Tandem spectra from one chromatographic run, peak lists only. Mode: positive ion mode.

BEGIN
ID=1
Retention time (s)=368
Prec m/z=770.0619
Mass	Relative
146.9834	6
184.0746	100
185.0799	7
597.4857	5
598.4912	3
721.4827	6
722.4895	3
758.5710	11
759.5594	4
END

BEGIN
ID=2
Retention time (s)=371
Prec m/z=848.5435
Mass	Relative
146.9852	66
164.9963	9
184.0322	6
184.0805	8
270.8664	7
441.2366	8
465.1768	7
478.3266	19
502.3336	7
504.3039	6
524.3115	7
575.4858	26
576.4861	12
576.5097	15
592.1575	9
597.4859	56
598.4814	20
721.2809	7
721.3738	8
721.4739	66
722.4680	14
722.4941	19
723.5049	6
780.3362	7
780.5562	100
781.5480	36
782.5498	13
800.5055	8
END

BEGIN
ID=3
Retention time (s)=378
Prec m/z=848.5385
Mass	Relative
146.9569	8
146.9824	79
147.9843	7
184.0741	29
291.9859	7
465.2481	9
502.1604	6
502.3272	21
526.3227	7
546.3385	9
575.5007	33
576.4996	10
597.4865	51
598.5012	28
599.4766	17
721.4034	15
721.4860	54
722.3636	7
722.4467	13
722.4902	30
723.4674	6
780.4020	7
780.4402	8
780.5564	100
781.4769	12
781.5603	56
782.5220	12
782.5696	24
END

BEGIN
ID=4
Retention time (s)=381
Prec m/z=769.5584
Mass	Relative
146.9856	8
184.0742	100
185.0778	6
575.4988	2
597.4861	6
598.4915	3
721.4810	8
722.4847	3
758.5714	11
759.5790	6
END

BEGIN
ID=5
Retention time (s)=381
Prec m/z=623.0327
Mass	Relative
204.9750	5
248.9808	5
269.9371	6
289.9424	9
290.9299	6
291.9398	6
329.9514	8
331.9467	9
333.9496	9
351.9521	8
353.9530	7
373.9512	5
393.9686	24
395.9670	6
413.9800	18
415.9735	16
416.9550	7
455.9293	5
455.9876	27
457.9858	12
475.9936	28
477.9904	39
478.9909	6
540.0055	98
541.0063	19
558.0136	31
559.0137	5
623.0327	100
END

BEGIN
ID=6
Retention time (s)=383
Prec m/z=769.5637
Mass	Relative
146.9826	7
184.0743	100
185.0762	6
575.5023	2
597.4830	6
598.4887	3
721.4726	7
722.4844	3
758.5696	11
759.5699	6
760.5703	2
END

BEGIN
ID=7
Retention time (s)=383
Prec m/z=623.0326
Mass	Relative
269.9354	7
274.9335	4
287.9514	7
288.9321	6
289.9401	7
290.9249	5
291.9388	5
309.9529	4
311.9482	5
331.9527	11
333.9420	6
351.9579	9
353.9467	5
354.9362	4
373.9649	8
393.9727	20
411.9836	4
413.9771	15
415.9741	14
455.9866	15
457.9773	9
475.9941	26
477.9896	43
539.9034	5
540.0030	95
541.0110	11
558.0123	27
623.0316	100
END

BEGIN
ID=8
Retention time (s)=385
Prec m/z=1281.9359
Mass	Relative
104.1088	8
184.0751	100
185.0792	6
506.3629	3
524.3698	76
525.3734	21
526.3725	3
538.3853	3
546.3525	3
758.5726	71
759.5738	34
760.5784	9
861.6752	3
1281.9415	35
END

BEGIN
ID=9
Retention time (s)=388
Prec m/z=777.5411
Mass	Relative
146.9835	64
164.9941	4
184.0741	60
465.2384	3
478.3251	6
479.3295	2
502.3276	10
503.3271	2
524.3119	2
575.5005	27
576.5004	9
595.4696	2
597.3705	5
597.4845	79
598.4894	20
719.4666	3
721.4763	100
722.4795	30
END

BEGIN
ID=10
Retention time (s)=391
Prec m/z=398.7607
Mass	Relative
125.0027	9
163.0150	8
181.0233	5
184.0763	6
198.9643	3
199.0730	3
295.1954	3
311.2884	7
313.1941	3
319.1942	20
320.1982	4
331.1805	3
331.2158	14
335.1943	2
337.2029	100
338.1485	3
338.2081	24
339.2110	9
341.1889	2
355.2091	14
356.2143	2
357.2291	4
360.2162	4
361.2274	2
END

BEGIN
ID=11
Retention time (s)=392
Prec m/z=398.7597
Mass	Relative
125.0046	5
146.9815	2
163.0161	11
181.0197	4
184.0731	5
199.0781	3
311.1909	2
311.2983	7
313.2069	3
319.1953	22
320.1975	5
331.2115	13
337.2028	100
338.2068	22
339.2174	6
341.2020	2
355.2155	14
356.2145	4
360.2228	7
END

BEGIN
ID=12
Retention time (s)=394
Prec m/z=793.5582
Mass	Relative
146.9837	21
162.9568	4
184.0175	3
184.0743	100
185.0713	4
478.3234	6
502.3378	7
504.3378	4
575.5074	5
576.5060	4
597.4393	4
597.4839	9
598.4916	6
621.4849	5
623.4644	2
623.5044	4
624.5045	3
721.4049	3
721.4887	12
722.4893	7
745.4741	5
747.4917	6
758.5629	8
759.5695	2
771.5024	3
780.5544	24
781.5522	9
782.5518	4
END

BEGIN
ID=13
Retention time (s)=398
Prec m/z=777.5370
Mass	Relative
146.9837	60
164.9921	3
184.0745	44
465.2345	4
478.3242	6
502.3261	5
503.3229	3
524.3162	2
575.5032	29
576.5070	6
597.4837	74
598.4863	22
721.4770	100
722.4794	29
END

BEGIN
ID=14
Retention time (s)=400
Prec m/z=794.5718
Mass	Relative
146.9855	12
184.0739	100
185.0741	4
502.3289	6
575.4949	2
575.5217	3
597.4843	8
598.4769	3
601.5293	3
621.4854	4
623.4694	2
623.5053	3
624.4976	3
721.4835	7
722.4560	3
737.4374	3
745.5032	2
747.4932	4
748.5056	3
758.5823	4
759.5820	3
780.5533	19
781.5577	8
782.5707	3
END

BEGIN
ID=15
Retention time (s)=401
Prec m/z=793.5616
Mass	Relative
146.9831	12
184.0732	100
185.0791	6
478.3152	2
502.3247	6
504.3397	2
575.5030	4
597.4841	9
598.4966	3
601.5100	4
621.4868	4
622.4932	2
623.5023	5
647.4927	3
721.4755	9
722.4725	5
745.4782	2
747.3799	2
747.4594	3
747.5031	7
748.4869	3
758.5172	3
758.5653	2
759.5603	4
780.5528	26
781.5608	10
782.5626	5
784.5680	2
END

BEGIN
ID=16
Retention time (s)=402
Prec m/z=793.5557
Mass	Relative
146.9844	14
184.0744	100
185.0750	4
478.3306	3
502.3280	5
504.3404	2
597.4917	6
598.4902	3
621.4805	6
623.5017	3
624.5104	2
625.5125	2
721.4315	5
721.4768	7
722.4720	6
737.4545	3
745.4769	4
747.4907	8
758.5757	3
759.5714	3
780.5540	17
781.4969	4
781.5533	11
782.5632	4
784.5932	2
END

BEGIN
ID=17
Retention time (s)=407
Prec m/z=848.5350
Mass	Relative
124.1299	4
146.9298	5
146.9828	98
147.9832	7
163.0277	6
184.0736	12
465.2131	4
465.2534	7
478.3173	5
502.3309	8
575.4581	5
575.5063	37
576.4491	4
576.4980	19
597.4897	62
598.4815	23
599.5057	5
721.3230	6
721.3657	6
721.4756	69
722.4141	7
722.4763	24
780.5551	100
781.5563	36
782.4742	5
782.5773	12
804.5229	4
846.5371	5
END

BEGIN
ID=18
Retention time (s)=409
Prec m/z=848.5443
Mass	Relative
146.9838	100
184.0687	15
185.0811	5
245.2272	5
337.1953	5
441.2320	5
465.2328	10
478.3286	4
501.3189	6
502.3304	17
575.5015	28
576.5060	10
577.5139	6
597.3014	6
597.3680	8
597.4814	70
598.4929	35
599.4549	5
721.4711	64
722.4636	21
722.4905	20
723.4607	8
747.4896	4
780.3531	5
780.5545	100
781.5522	78
782.5400	9
783.4947	4
END

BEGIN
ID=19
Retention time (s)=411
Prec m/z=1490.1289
Mass	Relative
124.9992	2
184.0752	100
185.0815	3
706.5944	2
722.4951	2
728.6248	2
730.4956	4
732.5593	33
733.5565	13
734.5445	5
734.5640	7
758.2640	2
758.4228	3
758.5793	36
759.5706	14
760.5228	4
760.5903	7
772.5902	3
780.5462	16
781.5244	7
782.5642	3
783.6066	2
784.5989	3
1488.1478	3
END

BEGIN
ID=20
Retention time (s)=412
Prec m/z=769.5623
Mass	Relative
146.9828	7
184.0740	100
185.0749	6
597.4803	7
598.4905	3
721.4762	9
722.4829	4
758.5701	14
759.5751	6
760.5771	2
END

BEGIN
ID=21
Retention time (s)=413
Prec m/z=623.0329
Mass	Relative
204.9807	6
247.9281	5
287.9454	9
289.9423	8
290.9207	7
331.9542	13
333.9447	7
351.9532	9
354.9402	5
371.9627	6
393.9703	27
395.9624	6
413.9732	22
415.9780	20
455.9835	20
457.9572	5
457.9890	5
475.9787	22
477.9910	35
478.9724	5
539.9113	9
540.0053	100
541.0066	12
557.9532	6
558.0159	36
559.0261	9
602.0233	7
623.0331	80
END

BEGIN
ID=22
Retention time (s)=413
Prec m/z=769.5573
Mass	Relative
146.9837	8
184.0741	100
185.0782	6
597.4832	7
598.4868	3
721.4785	8
722.4779	4
758.5648	13
759.5723	6
END

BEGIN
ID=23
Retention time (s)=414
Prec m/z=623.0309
Mass	Relative
125.9981	5
184.0744	5
245.9389	7
247.9310	4
287.9431	6
289.9428	6
291.9376	5
309.9449	5
331.9506	14
333.9426	4
349.9700	5
351.9554	10
352.9366	4
393.9685	26
413.9710	25
414.9707	5
415.9775	10
416.9612	6
455.9829	27
457.9764	9
475.9865	22
477.9859	41
478.9874	9
540.0042	91
541.0064	16
558.0170	30
602.0229	5
623.0267	100
END

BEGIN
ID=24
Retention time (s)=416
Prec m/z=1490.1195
Mass	Relative
125.0064	6
184.0726	100
185.0512	5
186.0764	8
308.0594	4
597.4752	4
703.5598	3
704.5178	4
732.5588	46
733.5549	31
734.5478	4
735.5833	5
746.5479	3
758.3697	6
758.4332	5
758.5720	50
759.4026	4
759.5307	10
759.5778	28
760.5778	14
772.5647	3
773.5635	4
780.4879	5
780.5612	14
781.4756	4
781.5644	10
1488.0272	3
1488.1127	3
END

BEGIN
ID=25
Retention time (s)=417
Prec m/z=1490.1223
Mass	Relative
184.0109	3
184.0732	100
185.0715	5
730.5320	5
732.4454	4
732.5554	45
733.3769	3
733.5583	16
734.5399	11
758.3979	3
758.5692	45
759.5734	23
760.5374	4
760.5892	7
772.5897	3
780.5620	10
781.4932	3
781.5589	4
782.5515	4
785.6042	3
1476.7267	3
1487.1318	3
1490.1259	33
END

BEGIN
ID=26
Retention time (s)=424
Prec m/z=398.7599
Mass	Relative
123.1148	2
125.0011	10
163.0172	13
181.0081	3
181.0284	2
184.0278	2
184.0673	4
199.0677	2
216.9846	3
239.2348	3
311.1787	4
313.1986	4
319.1941	21
320.1945	4
331.2114	11
335.2029	2
337.2035	100
338.2115	16
339.2082	8
355.2183	13
356.2221	3
361.2162	2
END

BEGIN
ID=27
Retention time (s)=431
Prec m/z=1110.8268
Mass	Relative
146.9820	9
184.0746	12
263.2287	3
575.4991	5
576.5235	4
597.4662	14
597.4888	16
598.4897	14
600.4675	4
721.2945	4
721.3962	5
721.4767	33
722.4725	22
723.3978	3
723.5203	4
780.3228	4
780.4444	13
780.5513	100
780.6406	4
781.3046	4
781.5591	53
782.5059	7
782.5620	12
782.5859	13
783.5698	5
END

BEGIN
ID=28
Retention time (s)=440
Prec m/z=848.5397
Mass	Relative
109.1040	5
146.9839	100
184.0358	9
184.0711	27
188.0035	7
221.2256	6
325.0433	6
478.2809	5
498.0762	5
575.4919	34
576.4821	7
576.5146	13
577.4736	6
597.3929	10
597.4761	55
598.4364	11
598.4843	26
721.3571	9
721.4699	47
722.4871	34
723.4642	8
723.5043	7
780.4033	9
780.5505	92
781.4636	10
781.5453	52
782.5640	11
783.5687	5
END

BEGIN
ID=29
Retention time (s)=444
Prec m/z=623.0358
Mass	Relative
186.9668	6
245.9296	3
269.9319	4
289.9462	9
290.9293	6
291.9400	3
292.9212	4
309.9537	5
331.9480	16
333.9466	5
351.9655	5
353.9510	6
373.9634	6
393.9702	19
395.9649	5
413.9200	3
413.9630	12
415.9685	11
455.9912	16
475.9910	22
476.9798	5
477.9877	24
478.9872	6
540.0077	100
541.0046	9
542.0068	4
558.0115	35
623.0311	72
END

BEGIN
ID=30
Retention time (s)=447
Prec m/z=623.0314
Mass	Relative
184.0744	5
269.9305	5
274.9348	6
289.9393	12
292.9187	6
329.9537	8
331.9520	12
349.9677	5
351.9385	7
351.9680	8
353.9453	5
373.9667	11
393.9706	21
413.9760	14
415.9613	12
416.9566	6
455.9853	28
457.9601	6
475.9953	21
477.9852	27
478.9882	7
495.9973	7
540.0070	100
541.0078	16
557.9588	7
558.0161	27
559.0026	5
623.0288	85
END

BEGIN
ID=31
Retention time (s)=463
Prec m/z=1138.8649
Mass	Relative
146.9825	10
184.0732	12
575.4981	5
597.4823	14
598.4854	6
721.3775	3
721.4776	30
722.4755	11
723.4847	4
780.5530	100
781.5562	45
782.5574	13
END

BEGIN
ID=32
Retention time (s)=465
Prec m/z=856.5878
Mass	Relative
131.0877	5
146.9847	81
147.0810	4
157.1018	4
164.9978	7
184.0745	39
573.3126	5
651.4166	5
651.5233	18
652.5352	6
653.5355	5
671.4865	5
672.5099	5
673.3643	7
673.4097	9
673.5159	100
674.5123	38
675.5309	17
797.3105	6
797.4261	13
797.5067	36
798.3770	5
798.4476	11
798.5087	20
799.5252	9
800.4944	6
800.5239	8
856.5856	46
END

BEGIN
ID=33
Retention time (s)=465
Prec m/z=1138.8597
Mass	Relative
146.9808	14
184.0752	62
188.0098	4
502.3364	3
575.4501	4
575.4849	4
585.4958	3
597.4022	4
597.4801	18
598.4965	6
721.3527	2
721.4728	30
722.4805	14
723.5069	3
746.6079	3
747.5067	3
747.5746	4
753.5833	2
758.5837	7
759.5771	5
768.5389	8
780.3242	3
780.5532	100
781.5515	42
782.5596	15
783.5275	5
783.5793	2
806.5700	3
END

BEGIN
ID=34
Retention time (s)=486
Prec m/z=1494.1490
Mass	Relative
98.9853	2
184.0741	100
185.0715	6
732.5428	4
733.6284	2
734.4152	2
734.5706	46
735.5722	21
736.5660	6
748.5695	3
758.5550	4
760.3410	2
760.5832	54
761.4381	3
761.5908	25
762.5860	7
763.5778	2
774.5875	2
1490.1179	2
1491.1737	2
1492.1427	6
1494.1536	39
END

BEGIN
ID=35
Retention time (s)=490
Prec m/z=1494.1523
Mass	Relative
184.0741	100
185.0772	11
198.0907	5
731.5654	2
732.4973	5
732.5577	7
733.5724	5
734.4346	2
734.5698	48
735.4606	3
735.5698	20
736.5773	5
758.5663	5
759.5259	2
760.4225	4
760.4853	14
760.5807	57
761.5003	8
761.5867	22
762.5865	8
774.5639	3
782.5774	6
944.6613	2
1490.1079	4
1491.1371	2
1492.0470	3
1492.1483	7
1494.1696	37
END

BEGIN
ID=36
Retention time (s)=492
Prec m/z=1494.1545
Mass	Relative
184.0746	100
185.0750	5
731.5820	2
732.5499	7
733.5641	4
734.5716	59
735.4879	3
735.5737	24
736.5729	7
748.5852	5
749.5994	2
758.5810	2
760.3300	3
760.3791	2
760.5933	50
761.5923	33
762.6039	5
774.5919	4
775.6132	2
782.5103	3
782.5460	3
782.5741	4
1491.1219	2
1492.1346	4
1494.1571	42
END

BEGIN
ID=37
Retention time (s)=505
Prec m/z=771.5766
Mass	Relative
146.9841	9
184.0744	100
185.0774	6
577.5187	3
599.5002	7
600.5059	3
723.4894	11
724.4945	4
760.5815	19
761.5869	9
END

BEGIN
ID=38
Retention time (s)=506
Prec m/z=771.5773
Mass	Relative
146.9846	10
184.0743	100
185.0782	7
577.5128	3
599.4999	8
600.5068	3
723.4951	10
724.4985	5
760.5855	17
761.5883	7
762.5934	3
END

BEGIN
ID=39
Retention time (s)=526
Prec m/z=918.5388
Mass	Relative
146.9835	51
467.2428	9
577.5115	13
578.5009	7
578.5225	9
599.3669	7
599.5020	39
600.4608	7
600.5057	15
723.4233	11
723.4879	44
724.4901	25
725.5314	6
780.5634	5
782.2737	7
782.5602	100
783.4413	7
783.5228	25
783.5703	38
784.5594	11
END

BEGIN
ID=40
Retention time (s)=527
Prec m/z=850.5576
Mass	Relative
109.1059	2
135.1193	2
146.9837	100
147.9901	3
164.9970	7
165.1640	3
184.0755	8
467.2581	6
577.5164	25
578.5285	14
579.5127	4
597.4765	3
599.3950	4
599.5010	47
600.5014	20
601.5105	5
721.4820	3
723.3655	4
723.4907	44
724.4146	5
724.4954	24
725.4903	6
780.5766	3
781.5605	3
782.4609	10
782.5685	96
783.5687	36
784.5714	11
END

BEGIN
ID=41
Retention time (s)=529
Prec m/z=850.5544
Mass	Relative
146.9827	99
164.9945	8
184.0735	9
239.2357	3
240.2400	3
445.2692	2
467.2575	3
577.5142	26
578.5258	8
597.5017	2
598.4845	2
599.3630	3
599.4986	59
600.3276	2
600.5021	26
601.5012	5
723.4923	61
724.3972	2
724.5020	29
725.4705	3
725.5039	4
782.3528	4
782.5665	100
783.4136	4
783.4801	10
783.5674	45
784.5651	11
785.5733	3
END

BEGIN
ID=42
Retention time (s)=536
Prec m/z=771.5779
Mass	Relative
146.9832	9
184.0746	100
185.0787	5
577.5217	3
599.4998	6
600.5048	3
723.4952	9
724.5018	4
760.5869	17
761.5893	7
END

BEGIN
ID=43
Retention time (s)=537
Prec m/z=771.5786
Mass	Relative
146.9831	9
184.0741	100
185.0778	7
577.5216	3
599.4964	6
723.4952	9
724.4969	4
760.5855	17
761.5914	8
762.5969	3
END

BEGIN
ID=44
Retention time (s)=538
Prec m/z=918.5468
Mass	Relative
109.1280	3
146.9854	48
164.9910	3
184.0716	3
188.0169	3
467.2532	4
577.5243	19
578.5104	6
597.5114	3
599.3523	5
599.4989	37
600.4359	3
600.4979	19
721.4705	3
723.4929	42
724.4457	9
724.4987	18
725.5018	9
760.6140	3
780.5507	3
781.5438	3
782.2494	3
782.3696	5
782.5707	100
783.3727	3
783.5679	57
784.5703	16
850.5431	4
END

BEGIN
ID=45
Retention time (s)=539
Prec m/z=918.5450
Mass	Relative
101.0630	3
146.9845	68
164.9931	6
265.2451	3
441.2347	3
467.2289	5
468.2487	4
577.4304	6
577.5193	18
578.5150	11
599.5012	47
599.7167	3
600.5105	14
601.5109	3
721.4220	3
723.3375	3
723.4006	6
723.4971	55
724.5081	22
725.4634	5
780.5551	4
781.5240	4
782.5674	100
783.4345	7
783.5739	44
784.5717	12
785.5685	3
850.5480	5
END

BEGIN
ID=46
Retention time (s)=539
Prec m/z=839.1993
Mass	Relative
146.9841	32
147.9857	4
164.9945	7
165.1742	4
184.0750	53
185.0809	8
355.0702	4
357.0662	9
360.0297	3
361.0368	4
577.4944	6
578.5029	5
599.4904	25
600.5062	8
652.5421	5
723.4854	18
724.4927	10
776.5059	8
778.6185	7
779.5950	4
782.5750	31
783.5626	17
835.5542	4
835.6193	4
837.0355	4
837.0715	7
837.2032	100
839.1987	60
END

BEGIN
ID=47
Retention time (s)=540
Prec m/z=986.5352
Mass	Relative
146.9844	25
239.0787	5
577.3768	4
577.4906	5
577.5278	10
599.5020	18
600.5117	8
601.5214	4
711.5616	4
721.4734	4
723.4957	31
724.4788	15
725.4910	4
780.5143	4
782.3974	5
782.4467	7
782.5660	100
783.5789	63
784.5745	19
785.5583	4
850.5329	4
852.5583	4
END

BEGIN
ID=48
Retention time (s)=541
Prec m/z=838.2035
Mass	Relative
146.9585	8
146.9844	84
168.0616	6
184.0748	100
239.0986	9
240.0953	7
265.2505	6
299.0638	12
357.0691	8
358.0734	7
599.4907	20
600.4894	6
629.5505	11
649.4904	6
650.5054	9
651.4680	6
651.5239	16
652.5209	10
653.5166	11
723.4291	7
723.5070	26
775.5295	10
776.5582	7
782.5639	31
783.5722	16
834.5920	11
835.5930	9
835.6385	7
END

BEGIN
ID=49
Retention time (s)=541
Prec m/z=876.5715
Mass	Relative
146.9847	100
167.0600	9
184.0744	47
225.0318	9
225.0459	11
239.0914	14
240.0937	16
285.0088	10
299.0627	18
355.0645	16
356.0685	10
359.0205	10
359.0457	10
526.3232	8
603.5540	17
604.5235	12
625.5093	55
626.5144	24
723.5070	13
749.5117	71
750.4645	11
750.5181	22
751.5314	12
782.5588	9
808.4510	10
808.5820	98
809.5828	33
810.5750	13
END

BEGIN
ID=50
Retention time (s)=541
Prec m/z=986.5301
Mass	Relative
146.9884	25
164.9967	4
188.0066	4
222.0870	4
570.4990	4
577.4802	15
599.4161	4
599.5051	20
600.4957	12
601.5140	6
723.4993	24
724.5005	13
725.5259	9
760.5782	4
780.5568	5
782.4163	6
782.4686	11
782.5731	100
783.3993	5
783.5692	61
784.5695	10
809.5677	4
850.5615	9
END

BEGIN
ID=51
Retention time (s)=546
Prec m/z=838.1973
Mass	Relative
146.9454	6
146.9842	71
184.0732	78
185.0749	8
239.0972	10
299.0565	8
300.0668	9
355.0744	13
357.0577	6
357.0802	6
358.0632	8
359.0217	13
431.0824	7
577.5114	16
599.4823	17
600.5074	7
650.5187	8
651.5243	13
652.5283	7
723.4937	19
724.5125	10
775.4679	6
775.5085	7
782.5509	40
783.5696	18
834.5571	7
834.5958	6
838.1982	100
END

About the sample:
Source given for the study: animalia
Instrument: maXis
Preparation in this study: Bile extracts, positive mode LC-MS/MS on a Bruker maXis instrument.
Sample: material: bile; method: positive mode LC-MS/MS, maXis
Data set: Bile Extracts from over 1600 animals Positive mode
